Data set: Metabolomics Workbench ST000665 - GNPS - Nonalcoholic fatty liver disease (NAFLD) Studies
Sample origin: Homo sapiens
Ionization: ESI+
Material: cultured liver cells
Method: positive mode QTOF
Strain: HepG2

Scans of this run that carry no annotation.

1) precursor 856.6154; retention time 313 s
<pre>
184.073=105
698.534=29
780.551=72
796.487=45
798.562=999
838.582=33
</pre>

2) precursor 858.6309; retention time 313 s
<pre>
184.073=124
782.567=201
800.576=999
840.576=28
</pre>

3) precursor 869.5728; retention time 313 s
<pre>
184.073=232
675.541=999
869.571=238
</pre>

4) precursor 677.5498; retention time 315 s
<pre>
125.000=18
184.073=596
185.076=215
186.078=100
659.535=24
675.377=15
677.546=999
</pre>

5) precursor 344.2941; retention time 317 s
<pre>
152.061=5
215.026=8
230.154=7
312.233=6
314.248=17
327.079=116
327.203=10
328.263=111
329.271=33
344.295=999
</pre>

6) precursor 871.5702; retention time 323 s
<pre>
184.073=645
185.076=91
625.520=77
676.533=124
676.563=157
677.549=999
679.514=113
697.509=67
703.569=76
766.535=135
772.530=100
772.556=177
783.577=77
811.462=98
811.486=284
811.522=91
812.570=60
813.580=776
813.634=77
839.569=89
853.520=84
853.622=412
</pre>

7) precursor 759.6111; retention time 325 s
<pre>
184.074=332
600.509=68
617.510=29
618.514=315
701.557=999
741.516=74
</pre>

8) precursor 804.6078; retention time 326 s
<pre>
184.074=174
185.077=10
325.273=5
365.302=6
645.539=12
663.491=16
761.471=7
786.594=180
787.549=6
802.035=7
804.605=999
</pre>

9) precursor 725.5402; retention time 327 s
<pre>
146.982=9
184.074=39
185.073=9
195.037=7
354.320=7
540.471=19
541.477=47
542.424=20
542.482=117
641.465=6
664.469=6
665.454=24
665.481=17
666.469=181
679.522=7
699.537=9
700.521=14
704.508=32
705.527=9
723.248=6
723.529=17
725.542=999
</pre>

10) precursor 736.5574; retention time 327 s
<pre>
184.073=135
311.257=89
551.492=24
595.470=999
678.501=441
</pre>

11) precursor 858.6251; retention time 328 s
<pre>
184.073=109
782.564=53
798.521=25
800.574=999
</pre>

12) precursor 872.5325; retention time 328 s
<pre>
184.074=356
185.077=20
677.555=131
678.508=999
678.556=722
689.500=23
704.520=36
796.573=32
812.487=26
814.589=92
</pre>

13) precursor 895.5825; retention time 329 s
<pre>
184.073=191
701.556=999
</pre>

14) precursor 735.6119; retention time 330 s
<pre>
184.074=330
549.485=21
550.489=156
594.516=22
677.556=999
</pre>

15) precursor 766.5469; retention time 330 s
<pre>
184.074=444
311.258=38
313.274=903
339.289=999
341.304=87
576.507=24
577.511=136
625.514=339
708.526=31
713.502=21
731.523=94
749.529=379
</pre>

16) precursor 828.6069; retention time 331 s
<pre>
184.073=452
185.076=22
339.289=303
375.289=247
643.529=23
729.524=33
793.532=30
810.594=999
811.544=109
</pre>

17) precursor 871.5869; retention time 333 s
<pre>
184.073=240
677.556=999
813.583=68
871.594=459
</pre>

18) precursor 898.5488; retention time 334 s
<pre>
184.074=129
704.520=999
898.548=235
</pre>

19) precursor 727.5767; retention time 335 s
<pre>
146.982=155
184.073=803
521.454=40
522.459=243
543.435=134
544.440=760
667.429=93
668.430=999
704.524=55
</pre>

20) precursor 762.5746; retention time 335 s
<pre>
184.074=212
704.519=999
762.566=298
</pre>

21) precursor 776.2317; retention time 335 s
<pre>
184.073=581
207.032=25
223.064=64
266.999=73
281.052=152
297.081=48
339.287=164
340.292=119
341.017=151
355.068=458
371.101=394
389.111=24
415.034=32
429.087=195
445.119=242
503.106=130
519.132=50
593.451=137
717.444=111
741.185=137
758.561=76
776.228=999
</pre>

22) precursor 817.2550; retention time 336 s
<pre>
59.063=105
184.073=580
185.074=81
339.291=875
340.294=739
363.289=857
364.294=515
366.300=46
627.541=67
628.530=63
730.550=94
759.568=110
764.520=53
781.532=60
781.563=50
782.555=120
783.593=67
798.570=57
799.559=91
799.605=255
800.540=476
817.251=999
</pre>

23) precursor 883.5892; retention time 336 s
<pre>
184.074=223
689.556=999
883.583=249
</pre>

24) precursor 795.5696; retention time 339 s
<pre>
184.072=140
339.288=516
340.293=999
341.296=732
342.296=274
601.478=24
606.544=32
654.547=37
654.566=26
730.539=30
736.437=30
737.557=25
742.529=24
760.359=20
760.519=36
760.550=106
777.549=28
778.552=524
</pre>

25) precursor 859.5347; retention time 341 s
<pre>
120.020=25
184.073=328
185.075=26
283.015=40
339.291=58
548.473=26
579.539=29
625.519=999
629.551=69
730.535=22
777.531=72
782.581=23
783.567=289
800.578=53
801.582=966
841.565=54
841.601=45
842.503=155
</pre>

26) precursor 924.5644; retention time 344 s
<pre>
184.074=116
730.535=999
924.564=202
</pre>

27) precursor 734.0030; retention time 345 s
<pre>
125.000=40
184.073=999
185.076=404
186.076=299
187.080=48
549.479=32
592.500=20
718.533=94
719.542=123
720.536=44
730.529=91
731.532=126
</pre>

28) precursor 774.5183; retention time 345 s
<pre>
184.073=999
589.514=953
633.485=306
716.515=141
730.530=59
731.535=58
756.551=125
</pre>

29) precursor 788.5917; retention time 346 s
<pre>
184.074=194
603.524=42
730.534=999
770.564=64
788.582=257
</pre>

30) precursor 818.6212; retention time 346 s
<pre>
184.073=66
339.289=999
365.305=978
367.321=24
629.548=66
719.539=24
731.539=128
765.537=30
783.553=99
800.607=56
801.559=423
</pre>
